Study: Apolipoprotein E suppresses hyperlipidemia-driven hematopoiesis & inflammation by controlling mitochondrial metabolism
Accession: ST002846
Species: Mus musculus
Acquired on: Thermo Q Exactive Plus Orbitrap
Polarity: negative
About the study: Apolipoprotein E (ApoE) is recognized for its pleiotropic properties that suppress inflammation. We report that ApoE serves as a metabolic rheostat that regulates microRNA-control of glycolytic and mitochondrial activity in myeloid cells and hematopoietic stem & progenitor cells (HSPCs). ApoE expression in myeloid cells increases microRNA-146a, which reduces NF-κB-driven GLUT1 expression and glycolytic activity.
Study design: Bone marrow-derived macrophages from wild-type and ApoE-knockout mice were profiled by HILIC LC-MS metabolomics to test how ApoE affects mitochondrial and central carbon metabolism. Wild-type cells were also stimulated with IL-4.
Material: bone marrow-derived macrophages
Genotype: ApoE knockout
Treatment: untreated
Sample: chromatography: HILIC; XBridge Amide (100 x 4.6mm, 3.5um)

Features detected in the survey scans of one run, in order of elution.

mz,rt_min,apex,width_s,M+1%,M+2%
321.046,5.96,6.2e4,15,-,-
253.071,5.96,6.0e4,12,-,-
269.106,5.96,6.0e4,55,-,-
137.001,5.96,5.8e4,24,-,-
281.998,5.96,5.7e4,21,-,-
346.016,5.96,5.2e4,21,-,-
278.989,5.96,5.1e4,14,-,-
243.046,5.96,5.1e4,38,-,-
201.055,5.96,4.1e4,14,-,-
357.156,5.99,7.5e5,14,21,-
201.113,5.99,5.3e5,103,-,-
219.088,5.99,2.6e5,46,-,-
127.040,5.99,2.4e5,55,-,-
141.092,5.99,1.8e5,55,-,-
294.931,5.99,1.8e5,15,-,-
296.929,5.99,1.8e5,26,-,-
199.062,5.99,1.6e5,39,-,-
393.214,5.99,1.6e5,26,-,-
319.177,5.99,1.5e5,31,-,-
303.145,5.99,1.4e5,46,-,-
183.139,5.99,1.1e5,22,-,-
140.987,5.99,1.1e5,48,-,-
197.155,5.99,1.1e5,29,-,-
320.984,5.99,8.5e4,17,-,-
225.090,5.99,7.9e4,87,-,-
375.203,5.99,7.9e4,21,-,-
123.012,5.99,6.5e4,50,-,-
442.055,5.99,5.7e4,17,-,-
323.043,5.99,5.7e4,14,-,-
299.150,5.99,5.3e4,26,-,-
232.091,5.99,5.0e4,17,-,-
169.834,5.99,4.8e4,27,-,-
287.187,5.99,3.9e4,15,-,-
192.067,6.02,7.7e5,48,10,-
219.124,6.02,6.9e5,27,13,-
201.077,6.02,6.4e5,56,10,-
179.035,6.02,4.5e5,22,-,-
203.056,6.02,4.3e5,31,-,-
177.077,6.02,2.9e5,39,-,-
229.108,6.02,2.8e5,39,-,-
259.119,6.02,2.7e5,38,-,-
289.129,6.02,2.4e5,39,-,-
247.119,6.02,2.1e5,45,-,-
273.134,6.02,1.9e5,60,-,-
335.172,6.02,1.8e5,36,-,-
128.010,6.02,1.5e5,115,-,-
243.088,6.02,1.4e5,72,-,-
99.045,6.02,1.3e5,45,-,-
317.161,6.02,1.2e5,29,-,-
259.155,6.02,1.2e5,43,-,-
349.187,6.02,1.1e5,43,-,-
247.155,6.02,1.0e5,33,-,-
261.098,6.02,9.7e4,51,-,-
273.098,6.02,9.0e4,38,-,-
196.995,6.02,8.5e4,53,-,-
281.107,6.02,7.3e4,34,-,-
261.171,6.02,7.3e4,45,-,-
174.085,6.02,7.2e4,41,-,-
121.944,6.02,7.0e4,10,-,-
279.101,6.02,6.8e4,27,-,-
215.825,6.02,6.0e4,31,-,-
253.121,6.02,5.6e4,28,-,-
214.145,6.02,5.2e4,45,-,-
275.187,6.02,5.0e4,22,-,-
163.018,6.05,8.2e5,29,-,-
217.108,6.05,8.1e5,38,11,-
175.098,6.05,6.0e5,45,-,-
205.108,6.05,4.0e5,38,-,-
193.087,6.05,3.3e5,48,-,-
132.075,6.05,2.6e5,46,-,-
146.966,6.05,2.3e5,17,-,-
245.103,6.05,2.3e5,39,-,-
185.046,6.05,1.8e5,53,-,-
275.150,6.05,1.5e5,43,-,-
277.096,6.05,1.3e5,29,-,-
333.192,6.05,9.3e4,43,-,-
123.045,6.05,8.2e4,39,-,-
262.138,6.05,8.1e4,38,-,-
215.056,6.05,7.1e4,46,-,-
371.105,6.05,7.1e4,31,-,-
253.039,6.05,6.5e4,31,-,-
391.198,6.05,6.0e4,34,-,-
329.125,6.05,4.9e4,24,-,-
126.056,6.08,3.8e5,45,-,-
155.072,6.08,1.4e5,48,-,-
247.082,6.08,1.2e5,50,-,-
97.066,6.08,1.1e5,36,-,-
361.187,6.08,6.1e4,22,-,-
329.161,6.08,5.7e4,31,-,-
173.046,6.10,5.8e5,33,-,-
233.103,6.10,3.4e5,43,-,-
191.093,6.10,3.3e5,36,-,-
112.986,6.10,1.7e5,62,-,-
122.986,6.10,8.7e4,33,-,-
287.114,6.10,8.1e4,41,-,-
347.172,6.10,8.1e4,29,-,-
62.021,6.10,7.8e4,175,-,-
314.084,6.10,7.5e4,26,-,-
331.177,6.10,5.5e4,26,-,-
303.067,6.10,5.5e4,29,-,-
343.140,6.10,5.5e4,26,-,-
305.161,6.10,5.4e4,31,-,-
272.150,6.10,5.3e4,19,-,-
235.082,6.10,5.1e4,31,-,-
217.072,6.13,7.8e5,31,-,-
203.129,6.13,7.0e5,45,14,-
189.077,6.13,5.5e5,46,10,-
250.982,6.13,5.2e5,36,-,-
261.134,6.13,5.2e5,43,-,-
169.012,6.13,4.7e5,36,-,-
113.061,6.13,2.5e5,41,-,-
136.007,6.13,2.3e5,33,-,-
197.007,6.13,2.0e5,19,-,-
398.105,6.13,1.8e5,31,-,-
275.114,6.13,1.8e5,38,-,-
144.967,6.13,1.7e5,33,-,-
202.109,6.13,1.7e5,24,-,-
160.912,6.13,1.5e5,55,-,-
171.987,6.13,1.3e5,21,-,-
267.137,6.13,1.1e5,22,-,-
202.026,6.13,1.1e5,60,-,-
342.079,6.13,1.1e5,34,-,-
299.007,6.13,1.1e5,68,-,-
273.171,6.13,1.0e5,41,-,-
170.997,6.13,7.3e4,32,-,-
448.308,6.13,7.0e4,9,-,-
302.065,6.13,6.8e4,33,-,-
184.098,6.13,6.8e4,38,-,-
229.089,6.13,6.5e4,29,-,-
297.101,6.13,6.3e4,80,-,-
87.012,6.13,6.2e4,12,-,-
289.166,6.13,6.0e4,62,-,-
160.942,6.13,5.3e4,26,-,-
223.074,6.13,5.1e4,32,-,-
216.096,6.13,5.1e4,28,-,-
319.140,6.13,5.0e4,27,-,-
227.165,6.13,4.2e4,7,-,-
297.171,6.16,3.9e5,19,19,-
183.066,6.16,3.5e5,39,-,-
275.036,6.16,3.0e5,38,-,-
125.900,6.16,2.9e5,51,-,-
87.045,6.16,2.5e5,34,-,-
252.979,6.16,1.9e5,36,-,-
158.912,6.16,1.7e5,31,-,-
229.072,6.16,1.6e5,43,-,-
300.068,6.16,1.5e5,36,-,-
363.112,6.16,1.4e5,31,-,-
263.150,6.16,1.3e5,34,-,-
263.114,6.16,8.6e4,36,-,-
313.052,6.16,8.2e4,38,-,-
375.167,6.16,7.3e4,31,-,-
245.067,6.16,5.9e4,46,-,-
407.229,6.16,4.8e4,22,-,-
95.025,6.16,4.6e4,58,-,-
175.061,6.19,4.5e5,45,-,-
231.087,6.19,4.4e5,51,-,-
359.172,6.19,4.2e5,26,21,-
295.086,6.19,3.1e5,27,-,-
341.161,6.19,2.9e5,21,-,-
189.041,6.19,2.7e5,38,-,-
172.098,6.19,1.9e5,39,-,-
399.089,6.19,1.5e5,19,-,-
141.056,6.19,1.3e5,46,-,-
145.014,6.19,1.0e5,34,-,-
92.975,6.19,8.1e4,34,-,-
193.027,6.19,5.3e4,24,-,-
239.092,6.19,5.1e4,28,-,-
305.125,6.19,4.9e4,14,-,-
328.063,6.19,4.6e4,22,-,-
289.202,6.19,3.8e4,14,-,-
131.035,6.22,6.7e5,39,-,-
233.140,6.22,2.2e5,33,-,-
184.986,6.22,1.3e5,34,-,-
235.119,6.22,1.2e5,34,-,-
218.075,6.22,7.7e4,26,-,-
327.067,6.22,6.8e4,48,-,-
325.097,6.22,6.1e4,46,-,-
401.086,6.22,5.8e4,26,-,-
181.035,6.22,5.0e4,36,-,-
200.057,6.22,4.4e4,15,-,-
167.038,6.22,4.1e4,10,-,-
234.107,6.22,3.7e4,17,-,-
158.082,6.25,3.9e5,44,-,-
125.061,6.25,2.2e5,65,-,-
169.051,6.25,2.1e5,48,-,-
156.998,6.25,2.0e5,33,-,-
177.023,6.25,1.6e5,22,-,-
207.043,6.25,1.3e5,38,-,-
259.082,6.25,1.2e5,36,-,-
333.156,6.25,6.6e4,45,-,-
140.972,6.25,6.0e4,103,-,-
377.128,6.25,5.6e4,21,-,-
283.086,6.25,5.0e4,113,-,-
209.082,6.25,4.3e4,26,-,-
142.975,6.25,4.1e4,15,-,-
223.098,6.25,4.1e4,12,-,-
205.072,6.27,2.1e5,41,-,-
271.191,6.27,1.6e5,14,-,-
182.997,6.27,8.4e4,27,-,-
293.028,6.27,6.2e4,31,-,-
